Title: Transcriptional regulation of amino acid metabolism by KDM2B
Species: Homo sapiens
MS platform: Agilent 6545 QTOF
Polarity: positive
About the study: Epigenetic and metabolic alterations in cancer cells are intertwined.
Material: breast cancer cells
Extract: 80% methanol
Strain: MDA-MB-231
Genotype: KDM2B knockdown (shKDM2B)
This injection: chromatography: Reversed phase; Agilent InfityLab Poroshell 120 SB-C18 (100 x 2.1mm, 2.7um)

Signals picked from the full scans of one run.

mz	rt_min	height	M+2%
925.5826	13.77	5.5e5	18
534.3437	13.77	2.0e5	-
318.2995	13.79	3.9e5	-
245.1737	13.79	2.7e5	-
342.1906	13.79	1.9e5	-
248.1850	13.79	1.5e5	-
231.1586	13.80	3.3e5	-
317.1956	13.82	1.1e6	-
523.9960	13.82	8.8e5	-
312.2158	13.82	8.2e5	-
201.1270	13.82	6.1e5	10
272.2578	13.82	5.6e5	-
362.2529	13.82	4.2e5	-
340.2479	13.82	3.6e5	-
331.2104	13.82	2.8e5	-
233.1742	13.83	2.8e5	-
209.1530	13.84	3.8e5	-
166.9848	13.84	3.7e5	-
153.1270	13.84	2.9e5	-
250.2005	13.84	1.7e5	-
227.1635	13.86	1.3e6	-
245.1937	13.86	2.0e5	-
214.2526	13.87	1.3e6	-
193.1219	13.88	4.0e5	-
249.1477	13.88	3.2e5	-
163.1324	13.88	2.1e5	-
107.0493	13.89	3.8e5	-
205.1219	13.89	2.2e5	-
235.1683	13.89	2.2e5	-
237.1480	13.89	1.7e5	-
254.1746	13.90	1.2e6	-
225.0906	13.90	9.9e5	-
288.2886	13.90	4.8e5	-
352.0812	13.90	3.2e5	-
537.2194	13.90	3.1e5	-
443.1110	13.90	1.9e5	-
282.1691	13.92	4.5e5	-
287.2688	13.92	2.8e5	-
520.1921	13.92	2.4e5	-
243.1951	13.93	5.0e5	-
229.1792	13.93	3.8e5	-
478.2074	13.94	2.1e5	-
260.1846	13.96	4.9e5	-
151.1478	13.96	2.1e5	-
161.0595	13.97	1.7e5	-
284.1848	13.99	5.1e5	-
235.1324	13.99	4.2e5	-
197.1533	13.99	3.4e5	-
338.1594	13.99	2.9e5	-
227.2000	13.99	2.8e5	-
347.2693	13.99	2.2e5	-
200.2366	14.00	1.6e6	-
285.2894	14.00	8.5e5	-
289.2368	14.01	2.6e5	-
89.1158	14.01	2.3e5	-
298.2736	14.01	2.1e5	-
215.1637	14.01	2.0e5	-
314.1952	14.01	1.6e5	-
240.1952	14.01	1.6e5	-
322.2585	14.02	5.2e5	-
288.2526	14.02	3.0e5	-
280.1879	14.02	3.0e5	-
277.2006	14.03	1.1e6	-
318.2269	14.03	2.1e5	-
217.1219	14.03	1.7e5	-
285.2053	14.04	4.6e5	-
316.2478	14.04	1.8e5	-
186.2212	14.06	5.4e5	-
271.1895	14.06	2.8e5	-
114.0550	14.06	2.8e5	-
153.0907	14.07	1.5e5	-
288.2886	14.09	8.4e5	-
301.2842	14.09	5.9e5	-
471.1066	14.10	1.6e5	-
315.1216	14.11	1.1e6	-
360.1793	14.11	6.7e5	-
357.3100	14.13	2.4e5	-
245.1739	14.14	8.4e5	-
270.3149	14.14	6.5e5	-
294.2059	14.15	1.1e6	-
221.1165	14.15	8.8e5	-
259.1900	14.15	7.1e5	-
277.1789	14.15	6.4e5	-
129.1272	14.15	5.8e5	-
236.0731	14.15	4.3e5	-
322.2367	14.15	3.3e5	-
267.1559	14.15	3.0e5	-
411.1220	14.15	1.8e5	-
450.2697	14.15	1.7e5	-
177.0067	14.15	1.7e5	-
346.3096	14.16	3.7e5	-
253.1793	14.16	2.8e5	-
256.2628	14.17	2.6e5	-
288.1951	14.17	2.1e5	-
333.2162	14.17	1.7e5	-
426.1337	14.18	1.1e6	-
203.1425	14.18	2.5e5	-
265.1792	14.20	7.4e5	-
191.1424	14.20	4.2e5	-
135.0801	14.20	3.6e5	-
209.1531	14.21	4.3e5	-
280.1880	14.21	2.3e5	-
318.2996	14.21	1.8e5	-
226.1796	14.22	1.5e6	-
251.1274	14.22	9.9e5	-
199.1687	14.22	9.4e5	-
533.3257	14.22	7.0e5	-
111.1169	14.22	5.2e5	-
217.1795	14.22	4.7e5	-
177.0543	14.22	3.0e5	-
296.1852	14.22	2.3e5	-
198.1847	14.22	1.6e5	-
488.2998	14.25	2.6e5	-
490.2784	14.25	2.3e5	-
252.1716	14.28	2.1e5	-
219.1739	14.30	1.7e5	-
287.1397	14.31	4.9e5	-
220.1457	14.31	1.8e5	-
304.1666	14.32	3.0e5	-
309.0911	14.34	2.1e5	-
237.1841	14.36	1.5e5	-
414.2846	14.37	1.7e5	-
322.1640	14.38	2.9e5	-
223.1112	14.38	2.1e5	-
359.2424	14.42	1.9e5	-
321.1114	14.42	1.5e5	-
392.2528	14.43	4.9e5	-
409.2801	14.43	4.4e5	-
426.3212	14.43	2.6e5	-
437.3120	14.43	1.6e5	-
260.1850	14.44	2.9e5	-
338.2316	14.44	2.4e5	-
287.2213	14.45	3.4e5	-
229.1426	14.45	2.2e5	-
213.1845	14.47	3.3e5	-
225.1956	14.48	7.1e5	-
215.1637	14.48	1.9e5	-
202.1795	14.49	1.9e5	-
185.1533	14.50	4.4e5	-
167.1427	14.50	1.9e5	-
254.2111	14.51	7.1e5	-
317.2787	14.51	3.4e5	-
229.1791	14.51	1.5e5	-
231.1375	14.52	1.6e5	-
348.2378	14.52	1.6e5	-
370.2583	14.54	2.4e5	-
227.2000	14.54	2.0e5	-
267.2678	14.54	1.9e5	-
325.2003	14.55	1.4e6	-
407.1115	14.55	2.0e5	-
233.1530	14.56	2.2e5	-
350.0772	14.56	1.7e5	-
437.0303	14.57	3.7e5	-
375.2997	14.58	2.7e5	-
191.1789	14.58	2.4e5	-
153.1269	14.58	1.7e5	-
209.1896	14.58	1.5e5	-
302.2684	14.58	1.5e5	-
271.2256	14.59	3.7e5	-
478.2643	14.59	2.7e5	-
265.1792	14.61	2.8e5	-
310.2006	14.62	1.3e6	-
443.1111	14.62	2.6e5	-
245.1738	14.62	2.5e5	-
282.2051	14.62	2.2e5	-
286.2372	14.62	1.6e5	-
259.1894	14.63	2.8e5	-
466.3157	14.63	1.5e5	-
154.0494	14.64	2.0e5	-
261.1801	14.65	3.0e5	-
239.2114	14.65	2.2e5	-
296.2189	14.66	2.6e5	-
274.2733	14.66	2.3e5	-
227.2114	14.66	2.0e5	-
210.1846	14.66	2.0e5	-
221.1529	14.66	1.8e5	-
309.2056	14.69	4.7e5	-
336.1046	14.69	2.7e5	-
256.2265	14.69	2.7e5	-
233.1893	14.70	9.0e5	-
442.2784	14.70	5.2e5	-
355.1496	14.71	5.0e5	-
428.8900	14.71	3.2e5	-
399.1216	14.71	2.7e5	-
434.8805	14.71	2.0e5	-
430.8871	14.72	6.6e5	-
447.9136	14.72	5.3e5	-
236.2211	14.72	5.0e5	-
432.8844	14.72	4.6e5	-
449.9115	14.72	4.2e5	-
445.9175	14.72	2.7e5	-
107.0704	14.72	2.0e5	-
279.2308	14.72	1.7e5	-
451.9073	14.72	1.5e5	-
139.1114	14.72	1.5e5	-
257.2101	14.73	1.0e6	-
243.1951	14.73	8.7e5	-
219.1947	14.73	6.3e5	-
260.2213	14.73	3.5e5	-
311.2318	14.75	3.0e5	-
